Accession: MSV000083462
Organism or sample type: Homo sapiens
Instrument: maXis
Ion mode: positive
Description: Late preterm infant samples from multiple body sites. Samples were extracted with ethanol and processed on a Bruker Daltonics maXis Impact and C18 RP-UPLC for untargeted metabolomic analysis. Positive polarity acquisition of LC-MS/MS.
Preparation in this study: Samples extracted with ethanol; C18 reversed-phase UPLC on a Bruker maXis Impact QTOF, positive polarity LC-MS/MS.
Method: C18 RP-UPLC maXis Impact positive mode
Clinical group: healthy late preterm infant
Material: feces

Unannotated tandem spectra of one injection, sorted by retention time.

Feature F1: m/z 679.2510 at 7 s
major (20-100%) | 366.1395; 365.1360; 337.1044
moderate (5-20%) | 338.1073
minor (0-5%) | 367.1421; 365.0500; 339.1107; 243.0978; 163.0755

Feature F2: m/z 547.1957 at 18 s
major (20-100%) | 338.1072; 337.1051
moderate (5-20%) | 233.0779
minor (0-5%) | 417.0822; 339.1151; 234.0781

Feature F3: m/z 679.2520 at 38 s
major (20-100%) | 366.1379; 365.1356; 337.1038
moderate (5-20%) | 338.1097
minor (0-5%) | 391.0875; 367.1418; 339.1061

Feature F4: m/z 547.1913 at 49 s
major (20-100%) | 338.1074; 337.1042
moderate (5-20%) | 233.0781
minor (0-5%) | 339.1063; 234.0854; 105.0334

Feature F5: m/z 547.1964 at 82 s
major (20-100%) | 337.1049
moderate (5-20%) | 338.1083; 233.0771
minor (0-5%) | 339.1093

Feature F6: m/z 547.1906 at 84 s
major (20-100%) | 338.1086; 337.1046
moderate (5-20%) | 233.0794
minor (0-5%) | 234.0809

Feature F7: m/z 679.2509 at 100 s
major (20-100%) | 365.1361; 337.1046
moderate (5-20%) | 366.1379; 338.1100
minor (0-5%) | 485.0713; 391.0867; 367.1408; 365.0602; 339.1069

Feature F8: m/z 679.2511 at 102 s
major (20-100%) | 365.1356; 337.1046
moderate (5-20%) | 366.1382; 338.1069
minor (0-5%) | 391.0866; 367.1444; 339.1144

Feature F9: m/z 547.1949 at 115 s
major (20-100%) | 337.1046
moderate (5-20%) | 338.1072; 233.0786
minor (0-5%) | 339.1100

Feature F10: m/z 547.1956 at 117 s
major (20-100%) | 338.1093; 337.1042
moderate (5-20%) | 233.0759
minor (0-5%) | 339.1132; 285.0624

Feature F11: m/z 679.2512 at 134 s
major (20-100%) | 366.1388; 365.1363; 337.1046
moderate (5-20%) | 338.1077
minor (0-5%) | 391.0862; 367.1451; 339.1125; 243.1027

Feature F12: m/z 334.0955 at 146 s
major (20-100%) | 149.0596; 105.0333
moderate (5-20%) | 215.0232; 150.0638
minor (0-5%) | 285.0692; 197.0132; 179.0006; 106.0351; 95.0497; 77.0378

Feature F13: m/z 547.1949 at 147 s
major (20-100%) | 338.1085; 337.1047
moderate (5-20%) | 233.0793
minor (0-5%) | 407.0479; 399.0810; 339.1156; 234.0813

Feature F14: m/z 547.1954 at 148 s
major (20-100%) | 338.1071; 337.1050; 233.0784
minor (0-5%) | 407.0547; 399.0739; 339.1095; 337.0462; 285.0667; 105.0333

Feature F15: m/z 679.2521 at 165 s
major (20-100%) | 366.1383; 365.1362; 337.1048
moderate (5-20%) | 338.1104
minor (0-5%) | 485.0723; 391.0805; 367.1423; 339.1131; 243.1049

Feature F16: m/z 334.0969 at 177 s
major (20-100%) | 149.0597; 105.0334
moderate (5-20%) | 215.0233; 150.0645
minor (0-5%) | 267.0529; 197.0108; 179.0004; 160.9823; 151.0655; 149.0084; 106.0373; 95.0506

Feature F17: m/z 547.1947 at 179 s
major (20-100%) | 338.1062; 337.1046
moderate (5-20%) | 233.0793
minor (0-5%) | 339.1120; 149.0610; 105.0322

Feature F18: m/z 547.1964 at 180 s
major (20-100%) | 337.1052
moderate (5-20%) | 338.1092; 233.0780
minor (0-5%) | 371.0856; 339.1096

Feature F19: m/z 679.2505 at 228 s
major (20-100%) | 366.1385; 365.1358; 337.1040
moderate (5-20%) | 338.1091
minor (0-5%) | 391.0887; 367.1390; 339.1136; 243.1020

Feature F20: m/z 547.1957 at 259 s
major (20-100%) | 337.1042
moderate (5-20%) | 338.1070; 233.0795
minor (0-5%) | 407.0534; 339.1177; 285.0605

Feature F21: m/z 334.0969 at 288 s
major (20-100%) | 149.0597; 105.0341
moderate (5-20%) | 150.0621
minor (0-5%) | 285.0646; 215.0223; 197.0119; 179.0016; 151.0637; 106.0381

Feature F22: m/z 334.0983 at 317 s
major (20-100%) | 149.0599; 105.0338
moderate (5-20%) | 215.0230; 150.0628
minor (0-5%) | 267.0518; 197.0125; 178.9977; 160.9919; 106.0374

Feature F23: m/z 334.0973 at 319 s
major (20-100%) | 149.0595; 105.0337
moderate (5-20%) | 215.0233; 150.0644
minor (0-5%) | 285.0595; 267.0547; 197.0122; 178.9994; 160.9881; 149.0131; 106.0384

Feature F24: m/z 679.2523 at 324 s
major (20-100%) | 365.1359; 337.1053
moderate (5-20%) | 366.1398; 338.1049
minor (0-5%) | 391.0867; 367.1438; 339.1074; 337.0306; 243.1006

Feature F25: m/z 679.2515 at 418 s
major (20-100%) | 366.1393; 365.1362; 337.1051
moderate (5-20%) | 338.1065
minor (0-5%) | 407.0486; 367.1425

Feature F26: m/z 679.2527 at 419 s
major (20-100%) | 366.1406; 365.1358; 337.1046
moderate (5-20%) | 338.1090
minor (0-5%) | 367.1441; 339.1096; 243.0992

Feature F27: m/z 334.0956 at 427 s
major (20-100%) | 149.0597; 105.0336
moderate (5-20%) | 215.0224; 197.0121; 150.0613
minor (0-5%) | 285.0643; 267.0522; 179.0024; 149.0076; 106.0393

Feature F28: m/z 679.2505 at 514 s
major (20-100%) | 365.1368; 337.1050
moderate (5-20%) | 366.1402; 338.1102
minor (0-5%) | 367.1409; 365.0545; 339.1145

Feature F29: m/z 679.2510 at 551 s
major (20-100%) | 365.1358; 337.1045
moderate (5-20%) | 366.1385; 338.1076
minor (0-5%) | 367.1422; 339.1131

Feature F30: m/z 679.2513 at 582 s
major (20-100%) | 366.1414; 365.1355; 337.1047
moderate (5-20%) | 338.1077
minor (0-5%) | 367.1442; 339.1107

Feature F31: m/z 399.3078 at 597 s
major (20-100%) | 399.3086
moderate (5-20%) | 184.0742; 115.9648
minor (0-5%) | 133.9752

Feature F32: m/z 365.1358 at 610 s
major (20-100%) | 365.1352
moderate (5-20%) | 243.0975

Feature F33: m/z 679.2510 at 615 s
major (20-100%) | 366.1397; 365.1366; 337.1040
moderate (5-20%) | 338.1086
minor (0-5%) | 367.1385; 366.0981; 365.0725

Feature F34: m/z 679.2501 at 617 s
major (20-100%) | 366.1389; 365.1364; 337.1046
moderate (5-20%) | 338.1090
minor (0-5%) | 367.1421; 339.1239; 243.1011

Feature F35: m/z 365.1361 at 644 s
major (20-100%) | 365.1366
moderate (5-20%) | 243.1011

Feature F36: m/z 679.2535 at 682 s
major (20-100%) | 366.1406; 365.1364; 337.1066
moderate (5-20%) | 338.1058
minor (0-5%) | 367.1291

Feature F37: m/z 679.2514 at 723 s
major (20-100%) | 366.1375; 365.1356; 337.1038
moderate (5-20%) | 367.1424; 338.1073
minor (0-5%) | 339.1085; 288.8783; 243.0989
